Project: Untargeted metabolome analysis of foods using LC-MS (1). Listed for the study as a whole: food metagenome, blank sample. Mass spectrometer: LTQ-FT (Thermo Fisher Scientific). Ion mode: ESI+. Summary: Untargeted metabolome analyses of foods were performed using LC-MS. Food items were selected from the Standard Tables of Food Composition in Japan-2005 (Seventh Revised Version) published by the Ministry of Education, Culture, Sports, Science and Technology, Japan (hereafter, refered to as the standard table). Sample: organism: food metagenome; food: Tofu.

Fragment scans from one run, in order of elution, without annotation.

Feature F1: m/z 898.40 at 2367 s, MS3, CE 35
m/z  norm. int.
890.092  45
889.144  43
877.489  54
873.700  54
852.797  37
849.809  99
826.179  61
825.267  88
816.498  49
811.099  100
807.915  33
806.171  20
783.328  19
780.889  33
769.638  31
767.403  33
761.785  37
751.609  36
737.521  30
731.831  54
719.027  53
716.318  43
710.631  70
694.113  20
661.901  55
627.484  24
621.323  71
609.585  48
595.532  65
556.816  25
554.350  30
550.116  92
522.157  36
476.745  33
453.358  60
400.265  48

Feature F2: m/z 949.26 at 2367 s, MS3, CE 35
m/z  norm. int.
932.786  16
931.589  20
927.310  29
926.592  100
919.129  34
898.150  13
883.601  22
876.100  65
873.393  22
872.348  17
862.032  9
850.112  89
841.568  18
811.122  13
809.625  17
747.482  22
727.770  29
716.650  44
707.283  17
703.056  24
700.646  21
698.449  12
694.436  11
666.507  25
644.102  27
605.308  10
603.530  22
537.476  25
522.302  17
519.376  10
490.255  30
471.288  17
447.968  8
439.834  15
367.361  23
310.976  21

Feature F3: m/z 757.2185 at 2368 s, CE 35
m/z  norm. int.
748.248  9
746.901  18
745.767  23
744.887  7
738.921  37
710.769  15
652.699  11
635.294  9
610.955  15
594.893  58
559.172  25
544.944  21
522.903  7
517.352  9
475.398  5
449.328  24
444.264  7
443.269  4
433.229  39
419.274  12
383.338  13
328.950  10
308.860  5
287.021  100
225.214  10

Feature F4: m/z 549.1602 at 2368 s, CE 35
m/z  norm. int.
417.127  100
255.089  52

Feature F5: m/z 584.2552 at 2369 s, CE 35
m/z  norm. int.
574.932  23
570.525  6
567.102  14
566.359  25
565.444  15
561.433  53
560.735  39
559.016  9
556.032  16
552.376  12
550.297  7
549.361  9
548.154  9
546.113  8
544.024  11
535.125  17
512.908  14
507.728  14
475.807  8
462.199  6
455.109  6
449.923  21
432.404  7
426.365  6
421.140  5
412.498  9
404.984  95
404.216  32
403.091  6
398.680  6
386.914  100
368.659  46
333.097  6
224.894  18
207.162  5
189.889  5

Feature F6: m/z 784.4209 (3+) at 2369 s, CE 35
m/z  norm. int.
1998.898  4
1996.651  13
1991.525  30
1985.993  6
1984.318  4
1980.914  8
1979.367  24
1973.411  5
1967.306  8
1962.715  10
1958.377  4
1956.657  5
1952.420  14
1936.811  13
1905.312  6
1848.411  6
1820.163  9
1806.526  4
1070.796  5
1070.027  4
1035.387  5
1034.653  12
1026.477  4
985.173  4
984.410  20
975.918  6
949.605  11
948.846  38
899.139  17
898.326  100
772.874  25
746.541  4
557.361  6
540.384  3
539.344  8
521.303  4

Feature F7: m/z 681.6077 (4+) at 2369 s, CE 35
m/z  norm. int.
1995.674  6
1992.245  78
1985.722  13
1981.614  36
1967.596  22
1961.814  21
1954.635  17
1950.014  18
1944.297  10
1036.736  6
1019.540  9
901.757  8
845.761  18
844.816  84
796.626  6
795.960  10
723.228  29
722.529  38
673.482  8
663.378  6
641.049  10
632.515  12
605.690  18
567.450  7
566.285  17
563.651  8
549.670  7
548.867  14
520.194  9
519.114  79
510.535  13
499.539  17
491.129  9
433.126  51
272.139  8
271.125  100

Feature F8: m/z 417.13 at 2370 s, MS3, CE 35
m/z  norm. int.
255.077  100

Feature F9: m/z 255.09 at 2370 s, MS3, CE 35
m/z  norm. int.
236.956  20
227.187  33
209.081  5
199.075  100
165.119  3
156.905  3
141.066  6
136.974  41
133.035  3
108.899  8

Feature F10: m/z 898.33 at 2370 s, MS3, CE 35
m/z  norm. int.
876.375  74
872.334  47
855.230  34
834.048  10
826.597  47
825.630  100
821.583  24
808.555  54
785.397  36
783.605  12
775.622  39
743.786  19
716.602  20
710.522  14
668.667  13
666.349  19
622.523  20
620.603  35
603.475  58
595.754  54
586.170  21
568.110  13
495.273  36
479.372  7
454.053  10
362.641  19
354.086  11

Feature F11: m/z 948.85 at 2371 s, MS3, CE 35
m/z  norm. int.
940.769  20
940.129  23
935.754  6
931.066  63
928.709  22
927.638  14
926.811  100
917.506  8
876.515  26
873.692  7
866.529  20
855.894  6
849.929  46
840.687  12
826.963  17
826.260  4
821.334  43
816.343  7
795.875  31
742.602  6
722.373  14
712.377  14
680.557  6
663.137  10
616.127  6
561.524  55
555.567  5
553.109  3
552.152  3
453.402  10
360.360  16
338.298  3
298.516  10

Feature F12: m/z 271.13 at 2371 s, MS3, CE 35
m/z  norm. int.
252.984  77
244.199  7
243.137  100
235.187  21
227.156  9
226.209  4
225.311  3
215.091  93
203.106  3
187.111  22
159.116  18
153.763  4
152.988  58
148.987  25
146.936  3
145.088  13
121.059  9
111.060  9
